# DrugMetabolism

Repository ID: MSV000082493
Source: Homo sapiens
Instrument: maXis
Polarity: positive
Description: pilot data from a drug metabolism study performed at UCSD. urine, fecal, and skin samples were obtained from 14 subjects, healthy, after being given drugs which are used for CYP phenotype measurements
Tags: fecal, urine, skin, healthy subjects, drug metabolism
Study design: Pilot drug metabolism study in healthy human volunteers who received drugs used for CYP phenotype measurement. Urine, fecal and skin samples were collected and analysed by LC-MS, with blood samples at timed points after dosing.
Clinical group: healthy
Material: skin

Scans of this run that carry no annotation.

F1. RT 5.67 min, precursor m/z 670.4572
{"data": [[157.0981, 19], [215.1431, 34], [244.1684, 47], [290.1834, 21], [302.2142, 27], [327.1417, 21], [355.3015, 26], [394.2371, 22], [413.2232, 19], [421.3589, 18], [425.3490, 21], [666.6506, 19], [667.4550, 237], [667.6337, 20], [667.7939, 118], [668.1203, 133], [668.3919, 39], [668.4572, 29], [668.5179, 36], [668.5811, 22], [668.6196, 19], [670.4542, 1000]]}

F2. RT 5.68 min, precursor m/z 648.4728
{"data": [[87.0415, 87], [99.0759, 98], [101.0926, 74], [108.0821, 418], [115.0708, 267], [117.0877, 585], [137.1043, 250], [157.1224, 136], [166.1226, 76], [175.1331, 744], [204.1530, 330], [215.1649, 69], [233.1732, 400], [251.1879, 77], [291.2153, 126], [337.1046, 1000], [338.1096, 99], [368.2795, 71], [483.3618, 101], [645.4378, 144], [646.4396, 103], [648.4741, 69]]}

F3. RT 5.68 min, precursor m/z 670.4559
{"data": [[155.1075, 24], [186.1217, 26], [215.0188, 22], [219.2124, 27], [244.1730, 53], [302.2081, 21], [312.3011, 36], [365.1334, 21], [389.2527, 23], [401.2140, 26], [667.3822, 28], [667.4625, 73], [667.5117, 46], [667.5391, 47], [667.7929, 97], [667.9650, 22], [668.1198, 45], [668.4158, 28], [668.4630, 52], [668.5032, 31], [668.7905, 44], [670.4561, 1000]]}

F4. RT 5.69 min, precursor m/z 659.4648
{"data": [[81.0255, 416], [115.0718, 275], [117.0877, 769], [157.1123, 325], [175.1311, 319], [186.1226, 882], [214.1376, 247], [215.1447, 697], [233.1764, 354], [244.1662, 420], [273.1927, 365], [291.2155, 191], [302.2078, 432], [331.2274, 165], [389.2483, 193], [447.2989, 408], [505.3360, 325], [563.3801, 169], [621.4172, 386], [656.4698, 209], [657.4565, 705], [657.4923, 1000]]}

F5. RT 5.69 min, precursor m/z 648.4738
{"data": [[87.0403, 140], [99.0762, 196], [101.0949, 120], [108.0829, 694], [115.0713, 242], [117.0875, 412], [118.0920, 95], [137.1045, 633], [157.1197, 140], [166.1299, 320], [175.1347, 646], [195.1482, 221], [204.1525, 308], [233.1740, 409], [262.2016, 95], [291.2207, 97], [337.1065, 1000], [338.1090, 135], [367.2622, 100], [645.4683, 281], [646.4294, 107], [646.4777, 104]]}

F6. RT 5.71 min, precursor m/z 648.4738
{"data": [[87.0395, 118], [99.0767, 263], [101.0933, 69], [108.0827, 375], [115.0729, 214], [117.0875, 381], [137.1043, 251], [145.1193, 197], [157.1207, 55], [166.1254, 194], [175.1324, 512], [195.1502, 87], [204.1522, 237], [231.1628, 60], [233.1734, 305], [291.2182, 112], [337.1045, 1000], [367.2741, 110], [645.4239, 80], [645.4782, 158], [646.4575, 82], [648.4658, 60]]}

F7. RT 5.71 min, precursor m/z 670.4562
{"data": [[101.0910, 31], [137.1028, 28], [145.1198, 26], [186.1228, 34], [273.1871, 31], [277.1652, 28], [312.2975, 26], [393.1748, 28], [430.0908, 24], [666.4969, 47], [666.8192, 29], [667.4540, 203], [667.5058, 66], [667.7896, 303], [667.9387, 28], [667.9792, 24], [668.1193, 130], [668.4583, 132], [668.5264, 70], [668.7802, 24], [668.9552, 27], [670.4520, 1000]]}

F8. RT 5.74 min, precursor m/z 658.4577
{"data": [[81.0258, 266], [99.0767, 144], [101.0933, 142], [115.0719, 192], [117.0883, 209], [157.1040, 148], [185.1174, 307], [186.1234, 266], [215.1429, 220], [217.1049, 127], [218.1161, 150], [233.1758, 233], [244.1637, 156], [273.1819, 268], [351.2235, 129], [387.2393, 133], [409.2728, 304], [447.2905, 188], [487.3231, 167], [621.4259, 146], [655.4386, 1000], [655.9308, 638]]}

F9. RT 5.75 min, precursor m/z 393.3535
{"data": [[83.0770, 236], [109.0953, 196], [123.1068, 181], [125.1325, 262], [133.0964, 266], [145.0957, 410], [147.1131, 494], [157.0979, 480], [159.1161, 402], [185.1346, 181], [199.1467, 317], [213.1663, 184], [223.1517, 181], [251.1742, 247], [253.1916, 292], [255.2109, 362], [269.1894, 214], [295.2431, 450], [311.2419, 203], [325.2574, 173], [377.3216, 288], [393.3551, 1000]]}

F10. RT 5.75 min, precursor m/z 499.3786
{"data": [[141.1102, 34], [191.1127, 35], [313.2049, 31], [339.3380, 28], [459.1673, 36], [459.3226, 891], [460.3286, 243], [460.3739, 27], [479.3537, 27], [482.3525, 27], [496.3592, 47], [496.8423, 46], [497.3596, 212], [499.3781, 1000]]}

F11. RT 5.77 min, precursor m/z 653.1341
{"data": [[101.0934, 71], [108.0810, 113], [115.0722, 40], [117.0882, 107], [137.1055, 65], [157.1204, 63], [166.1245, 99], [175.1313, 97], [186.1223, 74], [196.1380, 39], [215.1493, 94], [217.1068, 44], [233.1732, 68], [291.2159, 53], [337.1040, 1000], [338.1116, 79], [339.1177, 41], [563.3737, 43], [621.4199, 51], [649.4566, 40], [650.4466, 52], [651.4641, 87]]}

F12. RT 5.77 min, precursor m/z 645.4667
{"data": [[87.0399, 409], [99.0751, 333], [101.0926, 320], [108.0823, 649], [115.0752, 292], [117.0872, 670], [137.1037, 598], [157.1162, 179], [166.1284, 498], [175.1308, 1000], [195.1451, 223], [200.1230, 450], [203.1297, 196], [215.1611, 172], [233.1729, 495], [258.1632, 347], [291.2134, 330], [337.1131, 220], [391.3094, 182], [642.4459, 481], [643.4456, 622], [645.4720, 777]]}

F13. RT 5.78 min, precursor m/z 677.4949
{"data": [[87.0407, 59], [99.0777, 59], [108.0814, 143], [115.0742, 137], [117.0876, 172], [137.1038, 197], [175.1326, 303], [224.1696, 58], [233.1739, 198], [234.1729, 60], [262.1915, 104], [291.2126, 160], [337.1040, 615], [349.2506, 58], [365.1377, 1000], [366.1408, 163], [523.3847, 63], [542.4078, 59], [674.5137, 102], [675.3747, 88], [675.4479, 294], [675.5136, 89]]}

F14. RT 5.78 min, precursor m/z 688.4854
{"data": [[99.0770, 263], [101.0920, 178], [115.0721, 125], [117.0870, 553], [157.1036, 277], [175.1308, 399], [177.1237, 183], [186.1240, 1000], [195.1480, 149], [215.1441, 649], [244.1692, 644], [273.1959, 412], [302.2083, 253], [389.2537, 192], [447.2898, 250], [505.3416, 340], [563.3748, 229], [679.4646, 189], [685.4713, 489], [686.4543, 255], [686.5695, 130], [688.4928, 359]]}

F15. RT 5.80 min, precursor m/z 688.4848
{"data": [[81.0280, 215], [99.0769, 501], [117.0872, 546], [157.1008, 446], [175.1292, 248], [186.1224, 1000], [215.1420, 804], [233.1752, 444], [235.1661, 186], [244.1648, 568], [273.1859, 379], [291.2168, 243], [302.2099, 203], [371.2444, 162], [389.2564, 236], [447.2947, 418], [505.3280, 437], [563.3754, 320], [679.4591, 284], [685.4538, 501], [686.4626, 272], [686.5216, 186]]}

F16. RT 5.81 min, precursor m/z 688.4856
{"data": [[81.0263, 164], [99.0768, 179], [115.0713, 207], [117.0874, 646], [157.1026, 369], [157.1206, 157], [175.1326, 306], [186.1238, 715], [215.1460, 1000], [233.1737, 212], [244.1669, 659], [273.1881, 583], [302.2080, 224], [389.2482, 330], [447.2894, 394], [505.3375, 447], [621.4219, 199], [679.4602, 242], [685.4284, 215], [685.4783, 358], [686.4472, 637], [686.9498, 159]]}

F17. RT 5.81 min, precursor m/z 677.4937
{"data": [[87.0386, 208], [99.0762, 211], [108.0820, 501], [115.0692, 196], [117.0882, 1000], [137.1057, 500], [157.1195, 180], [166.1259, 265], [175.1321, 761], [195.1513, 150], [204.1527, 463], [233.1751, 675], [234.1759, 131], [262.1973, 425], [291.2198, 322], [320.2414, 174], [337.1071, 528], [365.1343, 870], [366.1423, 323], [483.3436, 130], [674.4877, 150], [675.4484, 258]]}

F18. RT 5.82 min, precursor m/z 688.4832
{"data": [[81.0264, 166], [99.0764, 175], [115.0721, 214], [117.0872, 445], [157.1009, 361], [157.1190, 228], [175.1317, 449], [186.1234, 1000], [215.1438, 547], [233.1704, 170], [244.1665, 421], [273.1859, 532], [302.2087, 284], [331.2262, 246], [360.2491, 204], [389.2504, 290], [447.2920, 295], [505.3340, 306], [679.4606, 154], [685.4777, 170], [686.4520, 446], [686.9525, 297]]}

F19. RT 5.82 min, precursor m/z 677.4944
{"data": [[87.0388, 181], [99.0752, 120], [101.0916, 140], [108.0825, 448], [115.0707, 262], [117.0872, 729], [137.1044, 540], [157.1193, 216], [166.1264, 347], [175.1318, 892], [176.1330, 160], [195.1460, 213], [204.1532, 341], [233.1729, 738], [234.1778, 101], [262.1957, 254], [291.2141, 244], [337.1050, 416], [365.1364, 1000], [366.1470, 125], [425.3113, 138], [675.4636, 176]]}

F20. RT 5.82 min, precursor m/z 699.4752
{"data": [[175.1296, 13], [185.1163, 20], [186.1303, 17], [233.1734, 14], [244.1654, 12], [259.1730, 16], [273.1893, 15], [302.2042, 23], [365.1418, 14], [505.3586, 15], [563.3701, 15], [625.3875, 14], [688.4741, 13], [695.5015, 13], [695.9308, 14], [695.9781, 16], [696.4974, 33], [696.9921, 23], [697.3444, 13], [697.4947, 38], [697.5607, 20], [699.4754, 1000]]}

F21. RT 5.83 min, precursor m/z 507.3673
{"data": [[99.1099, 34], [109.0940, 29], [149.1335, 30], [190.9120, 34], [227.1322, 48], [255.2059, 33], [311.2954, 144], [312.2982, 111], [314.2844, 28], [331.2584, 53], [337.1052, 36], [401.3369, 47], [411.3533, 28], [435.3170, 35], [448.0075, 28], [449.3305, 29], [463.1385, 32], [464.3208, 37], [489.3863, 29], [500.7481, 40], [505.3561, 103], [507.3668, 1000]]}

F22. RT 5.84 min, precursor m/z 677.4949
{"data": [[87.0411, 128], [99.0779, 207], [101.0895, 95], [108.0829, 316], [115.0715, 255], [117.0885, 354], [137.1039, 359], [157.1222, 109], [166.1262, 434], [175.1302, 707], [204.1542, 253], [233.1744, 621], [262.1964, 228], [291.2192, 134], [337.1053, 499], [338.1061, 140], [365.1375, 1000], [366.1482, 233], [407.3127, 109], [674.4484, 110], [675.4529, 126], [675.4786, 122]]}

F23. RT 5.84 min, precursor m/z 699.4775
{"data": [[115.0741, 21], [155.0914, 13], [186.1290, 15], [209.1588, 19], [215.1416, 18], [225.0391, 15], [233.1749, 21], [244.1620, 18], [273.1828, 15], [302.2047, 16], [331.2063, 24], [353.1159, 18], [696.4516, 20], [696.5002, 30], [696.9033, 17], [696.9381, 17], [697.2623, 14], [697.4648, 32], [697.5145, 31], [697.6231, 14], [697.9259, 28], [699.4744, 1000]]}

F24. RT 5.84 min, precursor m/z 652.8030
{"data": [[99.0748, 100], [108.0832, 243], [117.0885, 258], [137.1049, 138], [157.1223, 94], [166.1289, 181], [175.1325, 136], [195.1491, 193], [215.1468, 81], [224.1701, 71], [233.1760, 161], [244.1661, 80], [253.8512, 69], [273.1916, 75], [291.2166, 81], [337.1053, 1000], [338.1079, 129], [389.2482, 96], [447.2957, 86], [505.3330, 92], [649.4478, 114], [650.4415, 112]]}

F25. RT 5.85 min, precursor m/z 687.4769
{"data": [[99.0767, 277], [115.0754, 396], [117.0879, 773], [175.1316, 607], [185.1168, 836], [186.1264, 462], [214.1393, 443], [215.1450, 415], [233.1735, 418], [244.1649, 211], [273.1861, 365], [331.2216, 264], [389.2611, 239], [445.2772, 299], [447.2942, 280], [505.3367, 377], [563.3747, 296], [677.4442, 230], [679.4586, 248], [684.4577, 962], [684.9513, 843], [685.4587, 1000]]}

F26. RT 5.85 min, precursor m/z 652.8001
{"data": [[81.0257, 97], [99.0758, 113], [108.0823, 253], [115.0720, 106], [117.0877, 96], [137.1030, 140], [157.1026, 54], [157.1194, 65], [166.1274, 102], [175.1340, 100], [176.7913, 66], [186.1236, 95], [195.1489, 68], [215.1443, 52], [233.1761, 159], [273.1866, 98], [337.1063, 1000], [338.1066, 186], [389.2508, 77], [447.2932, 99], [505.3326, 61], [649.4471, 75]]}

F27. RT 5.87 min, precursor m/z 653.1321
{"data": [[81.0251, 97], [87.0406, 69], [99.0777, 216], [108.0817, 204], [115.0738, 66], [117.0879, 229], [137.1034, 117], [157.1201, 70], [166.1269, 163], [175.1317, 117], [195.1475, 73], [215.1484, 160], [233.1727, 160], [244.1660, 76], [337.1046, 1000], [338.1116, 182], [505.3305, 81], [506.3336, 70], [563.3786, 77], [621.4158, 92], [649.4266, 90], [651.4564, 106]]}

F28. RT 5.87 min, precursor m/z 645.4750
{"data": [[87.0410, 104], [99.0769, 314], [101.0916, 138], [108.0821, 587], [115.0725, 189], [117.0875, 1000], [137.1043, 425], [157.1188, 266], [166.1254, 275], [175.1333, 820], [176.1367, 98], [195.1467, 131], [233.1724, 476], [234.1813, 140], [291.2169, 232], [309.2283, 105], [335.1818, 90], [351.2160, 88], [541.4033, 92], [642.9285, 94], [643.4647, 341], [643.5963, 126]]}

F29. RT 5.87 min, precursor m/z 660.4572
{"data": [[87.0392, 354], [99.0766, 408], [101.0936, 311], [117.0865, 773], [175.1304, 520], [233.1742, 504], [247.8293, 459], [248.1608, 293], [313.1967, 341], [380.2467, 326], [389.2485, 411], [409.2664, 574], [438.2889, 429], [438.7924, 426], [439.2902, 365], [467.3092, 638], [496.3327, 369], [525.3561, 326], [657.4901, 834], [658.4274, 1000], [658.4915, 547], [658.9288, 522]]}

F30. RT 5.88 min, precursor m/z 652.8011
{"data": [[81.0276, 94], [99.0794, 103], [101.0914, 90], [108.0814, 266], [117.0884, 279], [137.1041, 274], [166.1271, 216], [175.1314, 253], [186.1205, 99], [195.8060, 91], [215.1465, 90], [233.1750, 292], [244.1643, 160], [273.1887, 278], [337.1049, 1000], [338.1060, 117], [389.2470, 148], [447.2918, 122], [505.3378, 160], [563.3772, 134], [621.4145, 93], [649.4651, 165]]}

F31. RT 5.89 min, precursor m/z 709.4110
{"data": [[108.0826, 83], [115.0736, 108], [117.0882, 78], [150.1012, 37], [157.1198, 59], [166.1312, 74], [175.1289, 107], [204.1552, 46], [233.1736, 66], [282.1883, 37], [337.1027, 38], [352.2616, 35], [365.0947, 54], [365.1373, 470], [366.1378, 96], [367.1342, 39], [579.2764, 66], [706.4220, 35], [706.4830, 63], [707.3959, 393], [707.4796, 278], [709.4150, 1000]]}

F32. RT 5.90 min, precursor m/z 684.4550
{"data": [[117.0827, 54], [227.1264, 55], [257.1527, 47], [273.6939, 46], [294.9968, 46], [297.0260, 140], [315.0326, 152], [353.0858, 53], [355.0731, 58], [371.0979, 63], [423.3647, 48], [427.1646, 100], [429.0894, 63], [483.2269, 48], [680.9411, 279], [681.4469, 143], [681.4969, 128], [682.3959, 53], [682.4324, 67], [682.4910, 71], [682.5296, 55], [684.4534, 1000]]}

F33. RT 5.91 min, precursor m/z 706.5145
{"data": [[87.0401, 89], [99.0780, 250], [108.0835, 417], [115.0710, 128], [117.0880, 456], [137.1036, 378], [157.1183, 82], [166.1269, 309], [175.1302, 528], [204.1542, 156], [233.1727, 351], [234.1772, 108], [262.1947, 90], [291.2209, 114], [337.1037, 1000], [365.1370, 423], [366.1337, 95], [425.3106, 104], [702.9521, 283], [703.4510, 202], [703.5218, 207], [704.5112, 85]]}

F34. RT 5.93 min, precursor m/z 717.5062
{"data": [[99.0766, 479], [101.0931, 225], [117.0872, 561], [157.1013, 462], [157.1197, 190], [159.1339, 175], [175.1326, 691], [186.1250, 977], [215.1447, 1000], [233.1754, 363], [244.1666, 676], [273.1894, 526], [302.2143, 216], [331.2168, 316], [360.2523, 210], [389.2464, 214], [447.2905, 456], [505.3335, 429], [563.3772, 179], [715.4768, 312], [715.5291, 501], [717.5015, 280]]}

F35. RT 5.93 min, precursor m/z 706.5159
{"data": [[87.0393, 132], [99.0765, 193], [101.0917, 237], [108.0826, 587], [115.0726, 260], [117.0891, 796], [137.1041, 488], [157.1195, 225], [166.1265, 292], [175.1319, 1000], [195.1512, 241], [204.1538, 490], [233.1749, 734], [262.1971, 304], [291.2144, 221], [337.1084, 721], [338.1149, 169], [365.1387, 523], [367.2640, 233], [702.9551, 469], [703.4611, 411], [703.5289, 158]]}

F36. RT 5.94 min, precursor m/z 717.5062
{"data": [[81.0282, 227], [99.0776, 257], [101.0916, 235], [117.0884, 998], [137.1043, 190], [157.1035, 786], [175.1311, 483], [185.1151, 214], [186.1228, 1000], [215.1448, 835], [233.1770, 269], [244.1662, 900], [273.1839, 619], [331.2218, 197], [389.2527, 409], [447.2936, 671], [505.3383, 295], [563.3785, 464], [621.4118, 346], [622.4178, 200], [679.4671, 223], [715.5318, 446]]}

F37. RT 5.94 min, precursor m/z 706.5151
{"data": [[87.0412, 139], [99.0767, 356], [101.0918, 121], [108.0828, 567], [115.0726, 184], [117.0891, 700], [137.1050, 341], [157.1196, 164], [166.1259, 438], [175.1320, 1000], [195.1490, 268], [204.1541, 377], [233.1740, 886], [262.1964, 322], [291.2172, 377], [365.1353, 510], [366.1395, 219], [425.3080, 126], [702.9518, 519], [703.4636, 300], [703.5363, 140], [703.9558, 191]]}

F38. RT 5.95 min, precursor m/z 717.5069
{"data": [[81.0241, 181], [99.0766, 181], [115.0713, 267], [117.0879, 464], [157.1005, 488], [157.1226, 201], [175.1305, 305], [185.1150, 256], [186.1224, 1000], [215.1444, 701], [233.1750, 417], [244.1636, 516], [273.1872, 708], [302.2083, 229], [387.2350, 185], [389.2513, 368], [447.2935, 499], [505.3383, 433], [563.3761, 226], [621.4207, 293], [679.4624, 193], [715.5366, 239]]}

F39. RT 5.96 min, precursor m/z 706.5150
{"data": [[99.0768, 171], [108.0828, 570], [115.0720, 258], [117.0874, 562], [137.1042, 561], [157.1197, 246], [166.1264, 208], [175.1313, 1000], [195.1501, 325], [204.1542, 270], [233.1749, 704], [262.1950, 304], [271.1978, 130], [291.2161, 308], [309.2286, 130], [365.1394, 385], [367.2655, 135], [425.3150, 111], [702.9480, 269], [703.4496, 295], [703.5446, 143], [703.9609, 125]]}

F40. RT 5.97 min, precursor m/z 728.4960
{"data": [[99.0775, 24], [101.0930, 10], [117.0900, 21], [133.0780, 10], [175.1300, 25], [185.1124, 14], [186.1201, 13], [233.1746, 9], [244.1658, 26], [331.2328, 11], [337.1101, 12], [389.2537, 14], [423.3686, 16], [563.3885, 14], [717.5110, 13], [718.5016, 9], [724.4640, 16], [724.9695, 40], [725.5190, 38], [726.0117, 45], [726.5141, 39], [728.4966, 1000]]}

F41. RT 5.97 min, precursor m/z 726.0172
{"data": [[99.0773, 302], [108.0831, 593], [117.0862, 614], [156.0971, 317], [157.1101, 291], [171.1382, 439], [175.1289, 741], [186.1235, 492], [233.1773, 556], [243.1529, 228], [244.1701, 439], [273.1970, 323], [407.3063, 265], [423.3639, 439], [424.3713, 238], [505.3264, 370], [621.4234, 307], [663.4539, 238], [667.7811, 275], [723.5426, 1000], [724.4572, 735], [726.0180, 683]]}

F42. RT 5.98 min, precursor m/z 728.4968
{"data": [[99.0777, 22], [117.0851, 40], [137.1066, 17], [175.1297, 22], [186.1217, 26], [195.8043, 19], [273.1873, 28], [279.1978, 26], [302.2083, 21], [505.3324, 46], [621.4232, 20], [724.5568, 22], [724.9706, 18], [725.0125, 20], [725.4903, 29], [725.5272, 35], [726.0169, 29], [726.0995, 15], [726.5131, 56], [726.5653, 38], [726.9750, 16], [728.4958, 1000]]}

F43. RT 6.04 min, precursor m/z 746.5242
{"data": [[81.0259, 192], [117.0872, 349], [157.1208, 144], [175.1309, 159], [186.1244, 459], [215.1463, 389], [233.1742, 211], [244.1656, 414], [273.1882, 211], [302.2040, 205], [331.2151, 140], [331.7278, 180], [389.2758, 177], [447.2911, 201], [505.3464, 264], [563.3870, 175], [619.4023, 195], [621.4158, 171], [742.5811, 144], [743.5613, 1000], [744.5682, 433], [744.8433, 584]]}

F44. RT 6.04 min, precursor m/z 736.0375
{"data": [[87.0439, 198], [108.0829, 373], [115.0703, 221], [117.0884, 494], [137.1025, 589], [145.1212, 513], [157.1241, 224], [175.1321, 1000], [176.1305, 259], [186.1229, 304], [204.1492, 304], [215.1658, 179], [233.1739, 955], [337.1033, 734], [380.2453, 171], [389.2534, 274], [409.2632, 186], [425.3114, 194], [438.2761, 194], [733.4767, 297], [733.5442, 608], [734.4940, 186]]}

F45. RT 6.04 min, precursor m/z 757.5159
{"data": [[99.0761, 55], [115.0749, 37], [117.0904, 96], [137.1081, 68], [157.1218, 36], [175.1334, 41], [233.1788, 53], [250.0976, 30], [291.2093, 27], [295.2221, 28], [323.1627, 36], [411.3630, 38], [430.3334, 36], [599.4347, 28], [740.5260, 36], [753.5027, 37], [753.6215, 35], [754.5507, 61], [755.4495, 43], [755.5045, 39], [755.5752, 99], [757.5187, 1000]]}

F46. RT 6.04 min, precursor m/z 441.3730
{"data": [[95.0832, 103], [107.0809, 231], [121.1004, 134], [135.1149, 106], [189.1614, 103], [191.1783, 125], [193.1567, 153], [201.1723, 128], [205.1978, 288], [209.2306, 131], [223.1649, 103], [231.2071, 112], [237.1799, 144], [245.2276, 247], [261.1819, 109], [269.2310, 119], [371.2946, 106], [423.3617, 547], [424.3241, 106], [439.3570, 222], [439.3974, 137], [441.3774, 1000]]}

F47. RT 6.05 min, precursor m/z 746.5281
{"data": [[81.0273, 303], [101.0927, 193], [117.0891, 397], [157.1183, 290], [175.1302, 707], [185.1167, 226], [186.1228, 1000], [215.1427, 586], [233.1753, 379], [244.1653, 795], [273.1871, 655], [302.2073, 422], [302.7050, 169], [389.2482, 171], [447.2979, 179], [505.3376, 446], [563.3781, 437], [621.4145, 355], [737.5064, 229], [738.5037, 186], [743.5627, 343], [744.8481, 651]]}

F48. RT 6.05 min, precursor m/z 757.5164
{"data": [[117.0881, 106], [157.1200, 46], [166.1273, 23], [175.1279, 36], [186.1219, 40], [206.1420, 22], [233.1778, 45], [302.2133, 34], [331.7292, 18], [355.2866, 21], [365.1384, 28], [445.2301, 26], [531.3519, 20], [621.4357, 19], [679.4529, 21], [748.3997, 18], [753.5370, 21], [754.5390, 32], [755.0312, 30], [755.5504, 106], [755.6046, 68], [757.5174, 1000]]}

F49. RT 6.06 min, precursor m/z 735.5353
{"data": [[87.0383, 224], [99.0773, 147], [108.0818, 652], [115.0736, 155], [117.0876, 704], [137.1060, 673], [157.1209, 410], [166.1268, 142], [175.1310, 587], [176.1357, 240], [204.1509, 387], [231.1595, 139], [233.1751, 1000], [262.1990, 144], [289.1995, 150], [291.2225, 291], [291.7200, 204], [337.1055, 144], [367.2574, 191], [483.3551, 178], [732.5570, 144], [733.5418, 201]]}

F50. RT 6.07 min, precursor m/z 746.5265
{"data": [[81.0268, 204], [99.0781, 331], [101.0949, 210], [115.0719, 336], [117.0876, 632], [157.1011, 303], [157.1214, 266], [175.1323, 595], [186.1222, 971], [214.1367, 213], [215.1439, 1000], [233.1759, 320], [244.1663, 903], [273.1880, 856], [302.2068, 295], [331.2262, 407], [360.2505, 286], [447.2916, 476], [505.3336, 435], [621.4162, 272], [679.4601, 272], [744.8405, 394]]}

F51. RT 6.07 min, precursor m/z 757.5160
{"data": [[89.0556, 15], [117.0875, 51], [157.1060, 12], [175.1311, 48], [184.0768, 16], [186.1225, 19], [215.1472, 19], [233.1705, 18], [337.1126, 11], [389.2595, 11], [447.2968, 18], [505.3263, 12], [563.3733, 21], [621.4064, 13], [679.4634, 16], [753.5490, 19], [753.6121, 13], [754.5115, 11], [754.5689, 11], [755.0355, 14], [755.5333, 42], [757.5168, 1000]]}

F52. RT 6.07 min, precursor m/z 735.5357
{"data": [[87.0390, 172], [99.0756, 414], [101.0912, 245], [108.0826, 644], [115.0725, 215], [117.0873, 667], [137.1039, 496], [157.1233, 279], [159.1424, 154], [166.1261, 346], [173.1135, 144], [175.1309, 1000], [195.1468, 313], [204.1542, 534], [233.1745, 852], [262.1966, 414], [291.2170, 684], [349.2592, 206], [367.2783, 154], [425.3157, 180], [483.3534, 141], [733.5249, 187]]}

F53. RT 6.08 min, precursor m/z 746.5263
{"data": [[99.0769, 333], [101.0924, 243], [115.0712, 227], [117.0875, 785], [157.1026, 225], [175.1297, 441], [186.1231, 1000], [215.1457, 628], [233.1756, 179], [244.1671, 827], [273.1873, 763], [302.2073, 290], [331.2287, 299], [389.2528, 254], [447.2958, 473], [503.3158, 232], [505.3349, 301], [563.3806, 241], [621.4165, 378], [737.4948, 239], [743.5047, 183], [744.8470, 280]]}

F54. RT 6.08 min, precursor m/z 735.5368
{"data": [[87.0394, 172], [99.0775, 282], [101.0920, 208], [108.0827, 620], [115.0733, 132], [117.0879, 777], [137.1047, 577], [146.1062, 135], [157.1202, 186], [166.1263, 616], [175.1331, 1000], [195.1463, 310], [204.1532, 624], [233.1742, 902], [234.1813, 146], [262.1957, 436], [291.2199, 380], [291.7239, 141], [320.2370, 176], [367.2679, 134], [732.5336, 135], [733.4994, 136]]}

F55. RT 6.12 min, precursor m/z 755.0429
{"data": [[117.0878, 704], [157.1190, 317], [175.1326, 507], [177.1132, 324], [186.1212, 416], [273.1863, 627], [302.7127, 366], [331.7316, 331], [337.1052, 507], [389.2566, 761], [411.3754, 345], [430.3730, 317], [563.3784, 563], [615.4868, 317], [621.4266, 380], [737.5112, 352], [746.5312, 676], [751.5096, 528], [751.5646, 444], [752.5299, 662], [753.5298, 1000], [755.0399, 514]]}

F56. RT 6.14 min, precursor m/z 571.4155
{"data": [[81.0269, 89], [83.0469, 84], [87.0420, 84], [115.1113, 106], [173.1527, 182], [175.1311, 109], [185.1306, 361], [214.1551, 353], [227.1294, 93], [231.1962, 466], [243.1762, 242], [272.1948, 98], [337.1071, 155], [369.2509, 100], [371.2513, 86], [395.3668, 100], [429.2609, 113], [493.3903, 111], [552.5004, 89], [553.5132, 86], [569.4353, 1000], [571.4224, 155]]}

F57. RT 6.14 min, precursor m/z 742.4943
{"data": [[108.0838, 110], [117.0879, 74], [159.1382, 69], [175.1332, 97], [186.1217, 76], [215.1410, 91], [233.1745, 107], [244.1642, 114], [255.1575, 93], [272.1773, 72], [273.1863, 68], [299.0671, 101], [302.1844, 61], [371.2360, 65], [387.2420, 113], [429.3676, 84], [447.2945, 115], [505.3402, 151], [621.3868, 81], [739.5696, 313], [740.5563, 122], [742.4948, 1000]]}

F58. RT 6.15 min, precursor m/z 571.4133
{"data": [[81.0250, 260], [101.0917, 117], [111.0777, 89], [115.1112, 288], [117.0866, 199], [139.0711, 121], [151.1241, 87], [173.1520, 702], [185.1329, 298], [197.1094, 89], [214.1529, 251], [215.1386, 131], [231.1893, 207], [233.1754, 121], [261.1874, 81], [317.1855, 133], [329.2235, 95], [337.1060, 169], [347.2360, 93], [568.4289, 93], [569.4383, 1000], [571.4068, 153]]}

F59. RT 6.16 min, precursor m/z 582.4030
{"data": [[97.0974, 45], [108.0835, 45], [114.1317, 42], [115.1089, 46], [149.0495, 38], [225.1463, 39], [228.8180, 53], [242.1258, 56], [243.1488, 39], [267.1617, 69], [427.3707, 47], [541.2693, 39], [558.0258, 94], [561.4618, 44], [561.5071, 40], [579.3475, 50], [579.4235, 144], [579.5022, 39], [580.1097, 52], [580.2881, 58], [580.4285, 115], [582.4015, 1000]]}

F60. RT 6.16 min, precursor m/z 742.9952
{"data": [[115.0732, 96], [117.0865, 180], [149.0429, 88], [157.1219, 141], [186.1250, 108], [200.1100, 56], [206.1374, 67], [215.1422, 124], [243.1536, 67], [291.2171, 90], [299.0595, 56], [300.0650, 56], [415.0342, 60], [429.0829, 76], [434.3053, 74], [505.3348, 86], [621.4255, 58], [719.4959, 91], [739.5616, 208], [739.6104, 98], [740.5609, 295], [742.9965, 1000]]}
